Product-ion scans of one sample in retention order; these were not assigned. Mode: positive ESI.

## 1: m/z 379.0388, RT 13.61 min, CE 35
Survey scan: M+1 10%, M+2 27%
309.905 32
310.923 100

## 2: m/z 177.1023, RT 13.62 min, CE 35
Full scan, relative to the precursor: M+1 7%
160.093 100

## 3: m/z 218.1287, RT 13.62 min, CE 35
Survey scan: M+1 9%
127.993 6
142.032 2
150.028 4
154.178 6
161.821 5
172.116 62
175.077 2
176.083 3
177.054 18
182.172 4
183.014 14
186.116 22
187.887 18
188.784 4
190.024 5
195.154 7
200.043 100
200.859 7
206.173 6
209.109 10
211.858 13

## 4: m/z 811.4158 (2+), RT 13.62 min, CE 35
665.728 4
666.495 14
679.820 11
680.471 47
681.523 2
722.813 9
723.514 5
728.153 6
736.766 100
737.480 35
788.514 29
793.644 12
802.060 4
995.298 4
1065.541 4
1066.534 6
1164.505 7
1165.541 18
1166.525 6
1221.528 4
1222.561 6
1223.617 3

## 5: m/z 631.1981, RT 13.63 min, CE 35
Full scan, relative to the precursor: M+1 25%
288.941 2
307.065 29
451.169 2
469.086 100
613.325 2

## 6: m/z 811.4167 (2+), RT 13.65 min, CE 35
666.217 11
680.403 60
681.377 3
722.778 13
723.529 6
728.347 6
736.458 20
737.058 100
738.045 5
788.559 23
793.669 10
794.537 5
802.041 3
995.351 4
1065.452 3
1066.452 7
1164.621 9
1165.565 15
1166.583 7
1221.519 4
1222.539 7
1223.671 3

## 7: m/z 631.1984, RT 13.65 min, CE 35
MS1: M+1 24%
260.975 3
307.162 33
349.136 2
451.158 3
468.967 100

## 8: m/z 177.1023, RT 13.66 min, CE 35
160.094 100

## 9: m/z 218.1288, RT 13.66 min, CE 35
72.091 3
172.141 100
174.179 9
177.049 9
181.834 2
183.220 8
186.074 2
188.097 5
190.113 6
194.899 4
200.104 75
208.984 6

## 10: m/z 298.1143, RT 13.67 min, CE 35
152.089 100
166.074 6

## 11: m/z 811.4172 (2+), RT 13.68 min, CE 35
308.274 2
666.184 13
679.807 11
680.477 38
681.397 3
722.937 19
727.685 3
728.397 4
736.504 28
737.141 100
788.346 13
789.022 8
793.517 11
794.341 4
802.007 5
1065.656 5
1066.507 6
1164.681 8
1165.544 17
1166.684 4
1221.428 2
1222.477 9

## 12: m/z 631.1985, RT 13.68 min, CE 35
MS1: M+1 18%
289.239 4
305.207 2
307.119 52
349.374 3
451.114 11
469.119 100
595.600 5
613.216 3
617.587 4
619.481 5
622.067 3

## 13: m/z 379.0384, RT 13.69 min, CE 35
309.972 31
310.945 100

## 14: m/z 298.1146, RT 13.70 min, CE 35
119.027 2
152.027 100
166.169 12
280.048 6
288.997 3

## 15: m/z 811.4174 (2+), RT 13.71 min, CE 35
308.216 3
666.304 17
667.100 4
671.558 3
680.229 49
680.958 17
722.900 17
728.185 5
736.808 100
737.625 27
788.280 18
789.090 11
793.538 10
794.484 3
801.941 3
995.449 6
1065.574 5
1066.551 7
1164.650 7
1165.589 17
1166.476 6
1222.528 10

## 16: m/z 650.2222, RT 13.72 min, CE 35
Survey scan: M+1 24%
233.174 4
308.104 100
358.953 3
470.151 6
488.006 41
520.917 2

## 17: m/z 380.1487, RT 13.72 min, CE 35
234.169 27
251.055 48
305.126 4
311.955 100

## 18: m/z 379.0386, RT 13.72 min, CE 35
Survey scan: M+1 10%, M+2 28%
309.967 30
310.954 100

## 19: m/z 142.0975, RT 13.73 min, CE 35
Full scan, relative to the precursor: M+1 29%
60.058 17
70.081 4
83.003 2
84.078 3
96.103 12
98.044 100
100.130 18
101.072 3
113.023 3
124.153 65

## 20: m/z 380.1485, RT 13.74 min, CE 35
234.100 24
251.109 53
305.271 4
311.900 100

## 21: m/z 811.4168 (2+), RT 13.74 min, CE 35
308.236 3
666.204 11
666.897 4
680.255 45
681.002 19
722.751 12
723.452 5
728.095 5
736.768 100
737.589 36
788.536 24
793.710 12
802.069 3
995.505 5
1065.498 4
1066.463 8
1164.548 7
1165.557 21
1166.590 5
1221.750 5
1222.565 7
1223.545 3

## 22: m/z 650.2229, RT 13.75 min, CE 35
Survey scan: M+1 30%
233.202 3
308.099 100
470.120 5
488.087 43

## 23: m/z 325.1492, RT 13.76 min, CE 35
163.052 3
212.114 4
213.191 3
253.041 3
259.075 3
268.182 60
269.163 100
271.077 4
282.126 4
288.857 20
307.144 9
316.107 6

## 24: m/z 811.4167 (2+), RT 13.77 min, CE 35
308.299 2
666.207 13
667.011 6
680.314 46
681.060 13
682.746 2
723.039 14
728.316 5
736.444 21
737.098 100
788.505 25
793.563 7
995.411 3
1065.425 3
1066.568 10
1164.479 5
1165.460 17
1166.526 7
1222.602 7
1223.534 2

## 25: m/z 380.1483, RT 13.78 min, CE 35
234.099 14
251.043 25
305.196 3
311.933 100

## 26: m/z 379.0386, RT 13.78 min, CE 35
309.924 28
311.029 100

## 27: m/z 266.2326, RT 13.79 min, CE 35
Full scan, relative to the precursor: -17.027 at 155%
126.102 2
137.853 2
155.125 3
160.141 3
166.027 15
167.041 9
174.074 10
194.833 12
201.996 66
220.149 6
221.236 4
222.182 12
223.069 8
225.062 6
230.116 5
238.032 100
238.859 4
240.083 2
243.192 3
248.193 30
249.144 17
250.770 13

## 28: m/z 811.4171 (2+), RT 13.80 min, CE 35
666.245 10
680.341 52
681.446 3
722.848 13
723.542 5
728.111 5
736.922 100
737.907 7
788.317 14
789.081 6
793.229 4
793.980 7
802.094 3
995.435 3
1065.521 3
1066.563 7
1164.477 6
1165.548 14
1166.617 6
1221.550 2
1222.523 7
1223.454 3

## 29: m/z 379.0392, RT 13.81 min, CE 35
310.112 37
311.027 100

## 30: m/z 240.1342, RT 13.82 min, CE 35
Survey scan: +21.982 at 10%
110.132 35
138.081 3
156.147 100
194.047 34
222.078 74

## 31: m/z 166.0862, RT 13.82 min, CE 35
120.116 100
149.071 15

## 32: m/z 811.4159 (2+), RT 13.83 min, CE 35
666.170 16
666.846 4
680.412 58
681.414 4
722.973 16
727.771 4
728.571 4
736.370 19
737.005 100
738.000 3
788.515 23
793.555 8
794.344 5
995.332 3
1065.339 4
1066.527 6
1164.664 9
1165.563 15
1166.643 5
1221.523 4
1222.524 7
1223.431 3

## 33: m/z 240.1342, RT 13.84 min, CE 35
138.049 3
156.097 100
194.187 33
222.034 76

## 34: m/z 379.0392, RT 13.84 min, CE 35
309.982 31
310.952 100

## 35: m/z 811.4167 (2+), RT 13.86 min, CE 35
666.190 12
666.920 5
680.191 47
680.887 20
722.767 17
723.456 5
728.124 7
736.770 100
737.489 31
788.523 21
793.303 6
794.070 6
802.185 5
995.461 3
1065.426 3
1066.427 9
1164.573 10
1165.511 19
1166.580 6
1221.613 6
1222.589 10
1223.566 3

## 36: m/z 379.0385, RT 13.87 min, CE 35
309.981 30
310.985 100

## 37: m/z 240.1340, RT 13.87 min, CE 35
110.074 30
138.080 3
156.133 100
194.157 32
195.122 5
222.098 67

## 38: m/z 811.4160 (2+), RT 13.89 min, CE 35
666.184 8
666.862 4
680.225 46
680.978 10
722.878 10
723.761 3
728.546 3
736.345 8
737.022 100
788.505 20
793.634 6
794.394 3
994.443 3
995.585 3
1065.405 6
1066.429 6
1067.352 3
1164.463 6
1165.491 17
1166.497 5
1221.609 3
1222.691 6

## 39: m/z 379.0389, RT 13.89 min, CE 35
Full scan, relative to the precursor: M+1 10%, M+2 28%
309.968 33
310.973 100

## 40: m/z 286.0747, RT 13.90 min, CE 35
122.037 100
165.183 13
268.181 7

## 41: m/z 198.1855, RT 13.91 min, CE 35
97.091 100
99.108 3
109.114 8
110.149 5
114.139 34
121.132 50
123.167 7
124.019 7
125.045 15
135.163 12
138.089 7
152.186 5
156.193 12
156.966 5
163.204 25
169.956 3
175.198 3
176.918 2
180.223 34
189.150 11

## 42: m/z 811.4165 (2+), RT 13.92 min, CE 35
666.235 12
667.000 4
680.233 48
680.994 16
722.980 13
728.099 4
736.379 18
737.043 100
737.844 6
788.316 18
789.049 7
793.592 8
802.190 5
994.452 4
1065.456 5
1066.464 7
1164.483 9
1165.515 19
1166.502 7
1221.514 3
1222.530 9
1223.558 3

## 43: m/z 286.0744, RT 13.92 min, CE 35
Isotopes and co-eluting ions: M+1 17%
105.099 2
122.159 100
165.042 19
268.173 3

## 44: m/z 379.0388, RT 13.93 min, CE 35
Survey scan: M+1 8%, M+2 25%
310.049 34
310.991 100

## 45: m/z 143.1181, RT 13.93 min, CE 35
71.043 4
97.028 11
101.127 3
102.112 38
107.083 4
125.103 100
134.103 9

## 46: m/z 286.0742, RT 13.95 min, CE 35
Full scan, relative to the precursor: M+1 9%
122.065 100
165.097 17

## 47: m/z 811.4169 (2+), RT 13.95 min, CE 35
308.256 2
666.131 11
666.844 3
680.241 41
680.889 9
681.503 3
723.022 13
728.277 4
736.900 100
737.927 6
788.501 19
793.561 5
794.322 2
801.941 3
995.473 3
1065.402 3
1066.492 6
1164.555 7
1165.523 15
1166.524 6
1221.629 3
1222.502 5

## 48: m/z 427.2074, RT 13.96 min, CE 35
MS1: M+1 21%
145.109 8
177.116 57
248.145 30
265.188 100
321.121 2
410.160 15

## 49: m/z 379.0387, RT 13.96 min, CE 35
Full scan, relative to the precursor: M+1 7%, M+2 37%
309.983 29
310.992 100

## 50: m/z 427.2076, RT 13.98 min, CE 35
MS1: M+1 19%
145.037 7
177.058 57
248.176 28
265.158 100
321.085 2
339.070 3
410.121 11

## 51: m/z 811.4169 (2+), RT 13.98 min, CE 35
456.160 3
665.939 6
666.627 10
680.239 47
681.097 20
723.070 15
727.668 3
728.398 7
736.768 100
737.464 32
788.549 21
793.727 9
802.019 2
995.374 4
1065.429 3
1066.444 7
1067.471 3
1164.624 10
1165.563 15
1166.476 7
1221.508 3
1222.528 8

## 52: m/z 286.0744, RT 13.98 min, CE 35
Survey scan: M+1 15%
122.009 100
165.093 19

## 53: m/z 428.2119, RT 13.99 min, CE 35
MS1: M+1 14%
145.065 8
146.138 4
177.085 46
178.170 42
248.196 16
249.258 29
265.170 47
266.161 100
322.090 3
340.206 3
410.417 3
411.149 17

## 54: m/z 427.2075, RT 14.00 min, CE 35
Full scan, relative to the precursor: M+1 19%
145.062 8
177.101 63
248.158 33
265.187 100
320.994 2
339.143 3
410.221 14

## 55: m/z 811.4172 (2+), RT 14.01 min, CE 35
666.202 11
666.908 5
680.256 44
680.941 13
722.950 14
727.801 3
728.556 5
736.350 11
737.010 100
737.852 6
788.459 18
793.643 10
794.565 3
802.126 4
995.467 3
1065.368 4
1066.424 7
1164.552 6
1165.535 19
1166.533 5
1222.537 7
1223.552 3

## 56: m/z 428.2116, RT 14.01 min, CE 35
145.070 7
146.173 5
177.081 42
178.076 38
248.194 16
249.223 31
265.150 44
266.114 100
322.200 3
340.102 2
410.108 3
411.210 19

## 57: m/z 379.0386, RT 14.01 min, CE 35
309.987 32
310.963 100

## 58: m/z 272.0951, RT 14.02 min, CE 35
122.100 3
133.071 3
151.095 100
197.183 2
254.196 7

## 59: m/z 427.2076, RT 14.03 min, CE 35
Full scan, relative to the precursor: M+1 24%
145.124 8
177.097 63
248.109 31
265.160 100
321.191 3
339.177 3
410.221 12

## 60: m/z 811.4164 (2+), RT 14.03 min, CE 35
666.246 15
667.030 5
680.275 52
680.934 16
722.806 14
723.562 5
727.805 4
728.560 5
736.752 100
737.437 31
788.525 26
793.609 11
794.337 4
995.461 4
1065.510 6
1066.458 6
1164.471 8
1165.490 20
1166.594 7
1221.490 4
1222.512 9
1223.494 3

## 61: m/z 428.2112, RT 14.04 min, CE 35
145.136 6
146.129 4
177.048 43
178.060 39
248.180 14
249.177 28
265.169 45
266.156 100
322.143 2
340.188 2
410.070 3
411.222 18

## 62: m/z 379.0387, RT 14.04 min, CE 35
309.994 31
310.982 100

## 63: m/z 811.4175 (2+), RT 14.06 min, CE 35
308.201 3
666.181 8
666.977 4
680.395 48
681.350 4
722.939 13
728.172 4
736.932 100
737.901 4
788.329 12
789.014 8
793.294 4
793.940 6
802.065 3
995.412 2
1065.503 3
1066.494 5
1164.649 9
1165.577 15
1166.545 4
1221.567 3
1222.604 6

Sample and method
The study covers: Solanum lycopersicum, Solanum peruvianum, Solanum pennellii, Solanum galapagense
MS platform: LTQ-FT (Thermo Fisher Scientific)
Sample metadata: cultivar: LA1408; organism: Solanum galapagense; tissue: fruit
Study: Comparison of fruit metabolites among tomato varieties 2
